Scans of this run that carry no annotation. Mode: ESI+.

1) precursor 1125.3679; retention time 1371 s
[176.0015;999 96.9784;420 324.3903;136 175.1274;129 207.0931;117 158.8195;96 195.0877;41]

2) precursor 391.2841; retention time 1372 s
[148.9873;999 118.0574;187 228.0821;124 70.9512;74 229.1412;64 70.0619;42 166.9902;41 163.0664;34 246.1009;22 355.9944;22 128.9493;19 244.2396;19 182.8855;17 374.1063;16 84.0332;14 231.1799;13 259.7105;12 313.1484;12]

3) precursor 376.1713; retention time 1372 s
[201.0175;999 217.0585;280 86.0199;200 181.0359;198 156.0108;156 147.9917;142 101.9997;100 197.1572;99 88.0401;90 129.9787;85 184.0680;85 141.0235;80 199.1030;67 183.0620;62 132.1191;53 215.0288;51 203.1281;51 229.0098;43]

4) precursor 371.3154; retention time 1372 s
[128.9650;999 110.9514;776 100.9951;576 56.9931;242 70.9437;186 284.8183;169 113.0188;156 127.0435;151 197.1177;120 142.9521;102 58.9448;91 177.1519;81 268.0887;79 271.8217;79 282.9610;77 290.2455;66 293.0469;65 72.9038;65]

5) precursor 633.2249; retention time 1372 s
[181.9464;999 199.9240;411 259.0024;352 141.0102;187 137.8243;173 315.1382;141 260.9149;129 227.0848;128 181.1964;126 433.1732;117 163.8844;93 212.7970;70 122.9629;66 321.8075;62 269.1463;60 168.0568;56 171.1264;55 241.0521;54]

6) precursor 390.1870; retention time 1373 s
[355.0607;999 86.0790;846 132.0719;735 231.1918;730 243.1001;658 213.0608;594 195.1011;569 284.9430;530 100.0705;447 241.0194;434 101.9648;373 84.0244;317 167.0139;222 171.1754;193 259.0721;184 129.0966;169 197.0138;168 72.9431;167]

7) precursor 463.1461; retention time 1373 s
[359.9388;999 341.9440;540 358.8391;308 148.9826;175 341.0238;165 167.1236;158 326.0623;104 343.9510;85 342.6694;70 91.0513;66 233.1943;50 290.0216;50 330.3776;47 168.0192;46 336.1375;41 403.0095;40 369.2427;37 98.9270;36]

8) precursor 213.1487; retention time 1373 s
[136.9650;999 109.0358;481 84.9480;413 121.0636;408 149.0699;280 107.1076;222 111.0845;220 94.9930;182 93.0378;148 134.9821;143 99.1032;142 83.0730;130 119.0415;113 68.9809;102 102.8961;100 125.0046;97 66.9527;94 127.0509;94]

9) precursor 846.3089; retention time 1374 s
[144.9903;999 126.9979;355 84.9567;353 109.0168;74 312.2692;65 91.0648;41 324.8603;35 229.0732;31 429.7222;30 136.0799;27 68.9914;21]

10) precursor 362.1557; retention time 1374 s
[200.9871;999 85.9987;210 155.9723;130 183.0184;120 140.9579;67 88.1134;55 99.9311;43 185.0979;41 281.0526;35 154.9864;30 269.2808;30 184.0406;29 259.1327;27 186.9995;24 203.9899;24 165.9223;23 203.0281;22 300.9181;22]

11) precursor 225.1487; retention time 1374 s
[149.0125;999 122.9777;804 141.0534;579 189.1000;468 207.1135;357 151.0305;277 119.0509;273 161.0020;264 164.9725;255 81.0086;250 106.9506;245 108.9326;235 95.0228;226 96.9627;222 178.9688;210 147.1370;208 171.0646;188 104.9459;164]

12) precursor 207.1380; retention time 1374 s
[148.9912;999 189.1042;590 109.1130;518 105.0569;499 123.0130;447 161.0214;385 146.9844;358 119.0973;351 120.9805;328 94.9732;313 106.9484;249 150.9637;210 133.0003;185 192.9824;184 92.9859;160 174.1675;140 135.0069;139 171.0008;137]

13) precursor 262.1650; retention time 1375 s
[112.9853;999 98.9798;775 126.9329;652 124.9669;570 153.1218;527 111.0956;506 109.0425;289 230.0486;280 134.9474;257 151.0608;253 209.1084;162 123.1118;148 107.0708;122 121.0178;118 95.0429;113 115.0426;103 202.0167;101 85.0454;98]

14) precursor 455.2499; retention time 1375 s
[342.1653;999 245.1386;830 183.1597;729 229.1210;645 69.9849;613 209.1257;581 199.0502;522 85.9553;508 211.1472;310 213.0944;242 181.1101;224 373.7519;221 115.9191;195 125.9601;189 332.7249;162 154.8866;153 289.0928;141 218.0862;115]

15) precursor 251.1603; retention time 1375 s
[123.0322;999 109.0342;646 150.9780;514 82.9638;465 107.0015;438 111.0479;301 80.9600;273 133.0758;260 125.0530;253 95.0412;222 86.9628;194 166.9589;153 219.0674;151 121.0240;132 108.0219;125 98.9924;123 191.1017;103 56.9941;95]

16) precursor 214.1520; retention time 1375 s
[138.1209;999 149.9650;698 168.0176;528 110.0918;519 57.0467;513 107.0316;378 137.1389;359 84.9652;336 108.9942;326 121.9872;313 95.9666;274 196.0371;269 121.0697;262 95.0267;228 120.0332;227 126.0675;222 136.0768;220 111.0181;193]

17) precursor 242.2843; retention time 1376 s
[242.2882;999 142.0630;326 186.1790;217 184.0655;112 123.0907;22 196.0238;21 100.1001;16 207.0608;12 93.0120;11 189.1233;11 114.1070;9 181.9454;9 119.0298;9 137.1480;8 146.9888;8 151.0104;7 121.1185;6 179.1869;6]

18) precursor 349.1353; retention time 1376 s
[175.0675;999 157.9937;126 129.9462;103 236.0295;99 116.0251;85 111.9849;79 59.8893;68 69.9388;65 245.1539;64 235.1111;62 260.0728;54 272.0564;37 290.2290;32 289.0398;31 157.0635;31 113.9903;31 94.9761;27 192.0213;27]

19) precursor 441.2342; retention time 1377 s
[342.0602;999 245.0930;752 70.0418;478 169.0185;406 213.0652;381 197.0848;313 328.1174;166 185.0550;138 125.9437;111 116.0982;108 211.1001;101 326.1221;101 85.9334;86 182.9606;77 231.0165;68 227.1138;65 71.9637;65 199.1756;63]

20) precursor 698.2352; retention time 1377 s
[145.0051;999 140.9900;771 84.8926;553 126.9405;488 221.1226;227 178.8171;129 158.9670;129 90.9799;116 163.0074;107 391.1529;93 233.2289;84 109.0950;80 481.3961;80 129.0377;79 250.8413;77 286.8972;73 260.9240;63 468.3480;56]

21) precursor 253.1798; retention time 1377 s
[140.9172;999 149.0512;866 179.1299;861 109.0898;832 104.9834;808 220.9978;771 110.0155;723 123.0320;708 197.0194;695 151.0707;638 207.1243;583 137.0157;574 111.0063;537 83.0390;481 56.9260;464 195.0857;459 138.8934;444 147.1361;410]

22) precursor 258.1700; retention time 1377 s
[113.0250;999 223.1422;381 177.0306;359 197.9221;329 111.0418;261 205.0449;191 121.1389;184 149.0939;166 159.1286;162 95.0158;143 162.9995;119 135.0629;118 119.0222;117 125.0902;116 137.1131;102 140.0692;100 195.0669;99 225.9367;98]

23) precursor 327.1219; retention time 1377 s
[126.0188;999 196.9388;917 98.9410;707 180.0331;333 308.9840;332 232.9249;253 153.0198;247 168.0198;167 207.0497;164 229.0212;162 251.0357;160 184.1522;146 266.9103;140 116.0461;140 228.0444;126 245.0349;113 295.0401;105 155.0216;96]

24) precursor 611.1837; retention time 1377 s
[356.0331;999 355.0261;844 221.1267;698 285.8842;613 299.9124;579 284.8062;516 298.9171;499 222.0581;408 238.9018;360 419.2141;296 281.1996;294 344.9589;291 91.0649;284 148.9349;264 370.2292;255 373.9913;236 268.0995;179 345.8813;163]

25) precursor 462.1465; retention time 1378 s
[358.8844;999 340.9648;359 148.9768;200 90.9669;132 225.0455;113 325.0100;86 166.8380;84 72.9029;72 428.9892;56 361.7217;55 158.9976;46 144.9461;37 339.1170;32 342.8495;26 362.9275;26 209.1134;24 104.9812;24 355.1667;23]

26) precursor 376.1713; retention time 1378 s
[201.0451;999 216.9834;198 181.0998;152 86.0179;149 183.0027;102 147.9570;95 199.0998;91 155.9469;82 141.0424;82 84.0349;58 130.0105;51 87.9873;46 132.9355;44 196.9988;41 97.8627;32 200.2270;30 156.9592;29 184.1288;29]

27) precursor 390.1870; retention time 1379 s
[231.0509;999 212.9612;838 194.9910;793 132.0701;753 83.8658;662 197.1301;623 243.1230;600 85.9467;568 241.0600;447 101.9593;445 284.8969;414 167.0033;406 390.1869;292 354.9596;289 223.0486;210 167.9973;188 138.9741;169 225.0951;164]

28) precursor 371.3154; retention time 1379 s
[128.9457;999 111.0371;698 101.0283;630 147.0050;542 285.0405;306 71.0315;205 175.0547;182 272.9947;144 143.0052;144 56.9376;123 268.2546;120 307.1469;102 266.0825;100 127.1675;94 353.2540;93 214.9895;79 257.9683;77 253.9319;76]

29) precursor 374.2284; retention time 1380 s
[86.1145;999 132.0208;504 261.1100;503 199.1382;219 198.0033;108 162.9968;100 244.0733;100 279.0529;91 286.1529;87 328.1710;87 129.9989;86 215.1901;79 177.0175;77 116.0910;70 127.0154;69 101.9195;64 311.1833;59 174.0905;58]

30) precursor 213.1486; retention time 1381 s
[137.0136;999 109.0958;837 121.0044;502 124.9487;373 149.0556;343 107.0144;332 111.0395;320 95.1170;273 92.9519;249 135.0161;180 119.0394;157 152.9615;149 98.9455;148 66.9428;144 195.0771;140 139.0577;130 68.9067;129 83.0016;123]

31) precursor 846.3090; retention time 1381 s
[144.8944;999 127.0092;528 84.9282;418 162.9759;276 96.9915;198 324.0017;120 160.9738;85 91.0317;60 245.1506;58 198.8939;52 156.0563;44 187.0535;41 239.9006;40 179.9968;36 109.0418;23]

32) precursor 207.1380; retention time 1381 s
[149.0427;999 123.0907;872 189.0527;630 146.9375;404 95.1162;388 161.0171;311 133.0912;308 120.9578;304 174.1176;274 150.9809;268 118.9920;259 104.9161;242 109.0562;222 171.0574;185 107.0904;184 165.0841;156 179.0267;140 80.9661;128]

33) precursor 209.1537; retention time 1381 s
[134.9906;999 109.0771;744 121.1034;716 106.9864;714 133.0442;690 180.9653;619 148.9895;591 125.0041;564 95.0392;543 151.0192;421 92.9807;382 191.0294;350 105.0178;344 111.0278;321 139.0092;317 83.0429;278 57.0259;263 147.1014;262]

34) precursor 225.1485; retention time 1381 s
[149.0667;999 123.0514;741 189.0690;647 161.0793;341 150.9355;333 108.9890;324 146.9888;301 107.0105;286 95.0122;260 132.9868;246 141.0605;231 118.9919;223 105.0034;220 207.0450;216 80.9502;190 171.0313;182 121.0060;177 165.0548;122]

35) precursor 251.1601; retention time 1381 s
[122.9965;999 106.9265;603 151.0163;581 109.0476;548 83.0118;493 94.9070;315 110.9698;305 125.0351;264 108.0338;229 104.9446;212 205.1953;201 148.9944;195 81.0140;189 167.0889;179 73.9462;166 56.9004;161 133.1300;150 82.0847;148]

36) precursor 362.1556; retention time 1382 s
[201.0641;999 85.9852;172 182.9877;151 141.1135;89 156.0032;66 138.9586;53 344.0783;50 114.9776;45 184.0649;45 147.8864;42 259.0381;41 125.9864;39 123.0986;39 142.0802;39 213.8236;37 249.1106;35 187.1481;35 130.0506;34]

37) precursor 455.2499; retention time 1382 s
[342.0964;999 211.0426;657 85.9655;516 183.0753;404 245.1142;400 213.0438;297 229.1691;281 70.0805;251 199.1164;217 270.2973;154 346.9783;138 197.1625;137 335.0537;137 116.0526;112 227.0005;111 275.1022;109 209.2669;108 178.7800;97]

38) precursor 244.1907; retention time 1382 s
[134.9762;999 181.0371;806 124.9946;508 152.9657;405 209.0916;381 121.0657;289 123.0145;254 191.1444;200 163.0835;182 107.0399;173 139.1373;155 108.9521;128 148.9869;125 57.0011;120 173.0721;103 82.9939;101 95.0208;89 137.0304;89]

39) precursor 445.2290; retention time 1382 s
[244.9402;999 170.9435;777 213.0393;622 344.1644;598 70.0974;591 157.0843;508 85.9890;462 358.9410;444 247.0255;396 187.0519;329 201.0929;323 148.9825;307 314.0427;254 167.1921;238 198.9785;228 173.0464;211 340.9341;176 126.0083;170]

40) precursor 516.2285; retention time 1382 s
[173.9739;999 99.9985;936 282.3297;228 272.1593;168 417.2563;156 358.0251;145 407.8421;139 440.1935;134 270.0022;126 214.1493;116 374.6979;103 374.0424;102 255.0823;99 332.9820;96 283.2950;91 290.1896;91 380.4095;90 241.0724;85]

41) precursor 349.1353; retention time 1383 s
[175.0917;999 115.9778;146 236.0455;137 69.9332;100 158.0235;95 245.0014;82 235.0482;81 112.0768;78 59.8938;57 130.0360;56 174.2103;53 289.0362;43 272.0435;42 139.8465;37 95.0017;36 226.0087;29 289.9767;29 260.0375;28]

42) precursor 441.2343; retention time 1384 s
[342.0656;999 245.1049;737 69.9515;481 169.1638;473 213.0431;390 197.1915;250 230.9969;211 328.2376;162 116.0698;112 183.0980;105 229.1755;105 85.9900;102 185.0745;90 211.1200;86 125.8532;63 195.0013;63 230.1225;56 296.9774;54]

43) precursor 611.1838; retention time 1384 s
[284.9475;999 356.1486;586 221.0161;560 355.1854;456 285.9584;394 90.9975;379 238.9178;307 344.9764;265 280.9947;258 300.0584;240 282.0756;230 419.0229;195 330.6844;190 299.0287;180 250.1530;134 400.9598;129 240.0994;125 148.9224;122]

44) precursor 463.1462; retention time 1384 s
[359.8900;999 358.9127;604 342.0079;404 91.9138;112 340.8715;111 148.8746;109 91.1281;102 247.1135;95 73.0953;94 325.7932;89 127.0625;83 463.1451;79 86.0593;71 235.0628;69 222.1651;66 328.0102;65 366.1447;64 430.0526;62]

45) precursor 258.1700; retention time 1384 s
[113.0077;999 198.0026;833 177.0833;492 223.0605;448 205.1155;430 180.1099;290 163.0909;286 111.0227;254 140.0627;232 123.1429;229 93.0289;227 135.1384;219 158.9598;191 149.1273;190 199.0314;186 135.9821;184 108.9764;173 226.1395;170]

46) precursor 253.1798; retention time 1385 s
[126.9516;999 221.0309;313 104.9664;233 109.9568;210 197.0249;174 56.9025;164 141.0697;152 178.9936;149 239.1799;135 109.1372;133 153.0756;111 206.9923;110 123.1123;105 94.9767;79 163.1491;77 151.0300;76 195.1760;74 93.0713;73]

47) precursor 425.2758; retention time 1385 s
[326.1489;999 229.1753;968 197.0904;552 69.9328;485 169.0211;458 183.0918;379 278.0615;336 294.2629;293 212.9614;261 211.0533;213 219.0492;190 235.1477;146 282.0944;140 189.0763;114 270.9748;112 262.9803;104 379.7802;89 283.0212;88]

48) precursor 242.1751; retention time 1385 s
[142.0819;999 207.1194;845 189.0543;836 186.2207;611 148.9901;533 123.0214;307 184.1632;305 165.0143;299 150.9668;263 161.0734;208 147.0812;206 171.0595;126 179.0555;119 119.0402;116 121.0654;111 133.0013;104 104.9890;95 196.0329;93]

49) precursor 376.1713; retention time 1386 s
[201.0987;999 85.9927;158 217.0289;109 148.0339;97 197.1928;90 156.0860;73 181.1204;62 183.0880;61 198.9493;51 141.0373;49 102.0854;48 200.0877;44 215.0372;43 87.9471;43 130.1069;37 84.0177;35 183.9719;32 134.0587;32]

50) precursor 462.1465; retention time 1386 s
[358.8895;999 340.9365;479 148.9295;216 90.9521;155 324.9020;130 158.9822;122 72.9251;117 144.8565;72 167.0020;69 223.0874;69 224.9281;61 126.9625;58 84.9583;58 105.0341;40 360.7576;37 307.1533;24 141.0295;24 373.0889;22]

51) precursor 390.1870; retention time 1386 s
[212.9713;999 231.0152;954 86.0155;842 131.9916;822 195.0201;801 243.0601;597 83.9945;547 101.9636;496 284.9695;341 167.0967;337 241.0068;336 128.9862;309 197.0561;299 355.2927;285 100.1161;266 130.0001;143 167.9544;125 133.0446;117]

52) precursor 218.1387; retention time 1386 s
[136.9931;999 109.0366;747 112.9543;743 154.9908;373 164.9928;181 95.0554;165 218.1356;137 183.1173;132 200.9915;128 72.0410;112 126.9263;82 118.9889;70 99.0358;64 154.1955;57 81.0116;49 123.0701;46 111.1233;43 100.9857;39]

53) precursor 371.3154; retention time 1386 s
[128.9508;999 111.0144;783 101.0067;499 147.0474;477 285.1747;261 56.9717;196 268.2931;168 83.0040;134 335.0484;126 70.9693;123 191.0026;96 325.0307;90 294.1814;88 352.9908;87 164.8825;78 158.1621;78 224.9223;77 294.8387;73]

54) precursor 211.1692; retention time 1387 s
[178.9881;999 94.9971;958 135.0314;837 108.9686;836 123.0068;793 107.0642;774 121.0272;753 132.9875;705 92.9499;683 119.0920;628 165.0278;578 175.1379;538 150.9159;528 68.9620;464 137.0975;463 105.0620;461 82.9356;446 80.9901;425]

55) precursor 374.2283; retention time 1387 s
[85.9503;999 261.0704;219 199.1310;173 132.0650;129 245.0739;92 242.9857;90 87.9910;78 130.0163;77 148.0265;72 265.0997;61 310.0759;60 225.0228;55 123.0009;51 198.0892;50 244.1090;47 195.9825;47 200.8351;44 278.8143;38]

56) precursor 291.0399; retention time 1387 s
[122.9341;999 192.1616;425 101.0717;311 83.0656;302 273.0856;282 200.9293;254 96.9850;247 100.0456;208 289.0314;200 241.0287;187 230.9977;184 227.1934;180 143.0457;157 85.0217;154 97.9725;141 94.9301;133 140.9622;133 133.9923;131]

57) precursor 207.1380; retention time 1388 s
[122.9894;999 189.0616;980 148.9591;943 146.9065;610 119.0403;566 132.9914;486 105.0002;415 161.0240;398 95.0574;387 121.0379;332 151.0421;326 164.9877;283 108.9771;222 107.0265;219 171.1701;203 82.9888;202 80.9598;185 145.0589;170]

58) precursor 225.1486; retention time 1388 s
[149.0265;999 189.0762;801 122.9875;534 161.1057;346 95.1140;292 147.0472;273 151.0508;264 207.0122;237 106.9890;218 104.9778;200 109.0239;191 119.1193;189 133.0165;166 121.0632;158 165.0955;134 171.0528;132 174.0225;129 179.0484;119]

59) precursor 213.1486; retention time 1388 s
[125.0502;999 84.9284;919 109.0377;446 137.0215;357 148.9175;330 120.9012;277 102.9001;274 107.0748;254 95.0530;246 194.9800;225 111.0839;199 153.0067;193 134.9976;166 138.9426;147 93.0804;125 132.9760;104 181.0158;104 82.9710;98]

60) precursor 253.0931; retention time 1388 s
[126.9697;999 109.9448;281 221.0308;217 140.9397;176 178.8480;138 197.0759;132 109.1311;111 137.0569;109 193.0261;106 239.0160;95 175.1139;87 96.9340;86 207.0468;80 82.9456;74 149.0962;73 151.0979;73 119.0299;72 195.0335;69]

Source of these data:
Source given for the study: grassland soil
Acquired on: Orbitrap Fusion
Preparation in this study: Soil extracted with water; analysed by LC-MS on an Orbitrap Fusion.
Study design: Water extract of grassland soil from a prairie biological station was analysed by LC-MS as a tutorial dataset.
Sample: material: soil; method: Orbitrap Fusion; setting: prairie grassland; extract: water
Dataset: Konza Prairie soil LCMS analysis
Keywords: soil, metals, grassland
Repository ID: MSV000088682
